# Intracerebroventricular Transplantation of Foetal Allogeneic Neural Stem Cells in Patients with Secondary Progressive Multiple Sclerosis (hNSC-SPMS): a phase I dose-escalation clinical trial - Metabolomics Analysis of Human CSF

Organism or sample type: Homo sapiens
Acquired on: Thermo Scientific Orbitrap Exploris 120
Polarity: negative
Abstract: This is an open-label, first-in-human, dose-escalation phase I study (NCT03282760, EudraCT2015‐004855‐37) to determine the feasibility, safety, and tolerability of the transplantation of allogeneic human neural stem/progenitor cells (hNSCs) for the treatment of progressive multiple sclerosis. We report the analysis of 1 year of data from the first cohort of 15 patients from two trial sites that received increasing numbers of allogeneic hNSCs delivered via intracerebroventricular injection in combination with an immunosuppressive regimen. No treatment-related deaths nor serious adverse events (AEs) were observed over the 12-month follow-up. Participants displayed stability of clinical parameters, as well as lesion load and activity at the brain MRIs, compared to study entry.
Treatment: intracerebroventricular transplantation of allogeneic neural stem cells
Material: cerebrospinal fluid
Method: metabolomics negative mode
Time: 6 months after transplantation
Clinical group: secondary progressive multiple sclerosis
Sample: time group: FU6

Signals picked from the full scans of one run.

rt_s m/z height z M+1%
37 803.3370 7.9e4 - -
37 260.0886 7.0e4 - -
37 642.9945 6.5e4 - -
37 543.6607 6.2e4 - -
38 274.1045 1.0e6 1 12
38 171.0064 7.3e5 - -
38 96.9698 4.3e5 - -
38 197.8079 2.9e5 - -
38 645.1306 2.2e5 - -
38 170.8322 2.1e5 - -
38 197.0222 2.0e5 - -
38 838.6718 2.0e5 - -
38 82.9719 1.8e5 - -
38 365.2463 1.7e5 - -
38 695.9982 1.6e5 - -
38 676.3339 1.6e5 - -
38 259.0224 1.4e5 - -
38 123.9493 1.3e5 - -
38 147.9589 1.3e5 - -
38 873.3405 1.2e5 - -
38 356.9828 1.2e5 - -
38 498.3247 1.2e5 - -
38 765.3367 7.9e4 - -
38 336.9661 6.4e4 - -
38 267.0722 5.5e5 - -
38 80.9749 3.9e5 - -
38 193.0352 3.6e5 - -
38 296.0381 2.2e5 - -
38 785.0007 1.8e5 - -
38 98.9669 1.5e5 - -
38 517.9894 1.1e5 - -
38 329.4829 1.0e5 - -
38 204.0335 9.6e4 - -
38 354.9858 9.4e4 - -
38 648.1277 6.6e4 - -
38 191.0558 1.2e6 1 10
38 167.8344 1.1e6 - -
38 179.0561 9.0e5 1 9
38 75.0088 6.1e5 - -
38 694.6663 2.9e5 - -
38 307.1147 2.4e5 - -
38 695.3329 2.3e5 - -
38 132.0303 2.1e5 - -
38 837.3406 2.1e5 - -
38 694.0008 1.9e5 - -
38 836.6745 1.9e5 - -
38 259.0130 1.9e5 - -
38 230.0670 1.7e5 - -
38 693.3348 1.5e5 - -
38 197.9733 1.5e5 - -
38 225.0616 1.3e5 - -
38 396.1148 1.2e5 - -
38 180.8596 1.0e5 - -
38 498.9905 9.9e4 - -
38 632.2044 7.7e4 - -
38 105.0194 1.2e6 - -
38 571.1117 5.6e5 1 41
38 142.9729 4.8e5 - -
38 70.9461 4.1e5 - -
38 170.8294 3.8e5 - -
38 195.9760 2.7e5 - -
38 72.9431 2.6e5 - -
38 87.9726 1.9e5 - -
38 288.7783 1.5e5 - -
38 646.1313 1.2e5 - -
38 261.0286 9.4e4 - -
39 497.0928 7.1e5 1 35
39 202.8284 5.8e5 - -
39 140.9759 4.1e5 - -
39 160.8421 2.3e5 - -
39 115.0037 1.1e6 - -
39 182.9471 8.3e5 - -
39 184.9443 6.7e5 - -
40 789.4675 1.2e6 - -
40 156.8778 6.6e5 - -
40 342.7334 5.0e5 - -
40 192.9885 4.3e5 - -
40 124.9914 7.3e5 - -
40 80.9169 5.9e5 - -
40 262.9762 5.0e5 - -
40 108.9020 3.7e5 - -
40 205.0175 1.1e6 - -
40 128.0353 7.7e5 - -
40 528.9847 1.3e6 - -
40 217.0484 1.2e6 - -
40 666.9493 9.6e5 - -
40 267.0723 6.0e5 - -
40 219.0455 4.9e5 - -
40 344.9791 3.6e5 - -
41 213.0493 1.3e6 - -
41 403.0834 1.2e6 - -
41 325.1253 1.2e6 - -
41 267.0462 1.1e6 - -
41 391.0712 1.1e6 - -
41 349.0493 1.1e6 - -
41 309.0681 9.8e5 - -
41 783.0260 9.7e5 - -
41 555.0773 9.0e5 - -
41 431.0524 8.9e5 - -
41 473.0742 8.3e5 - -
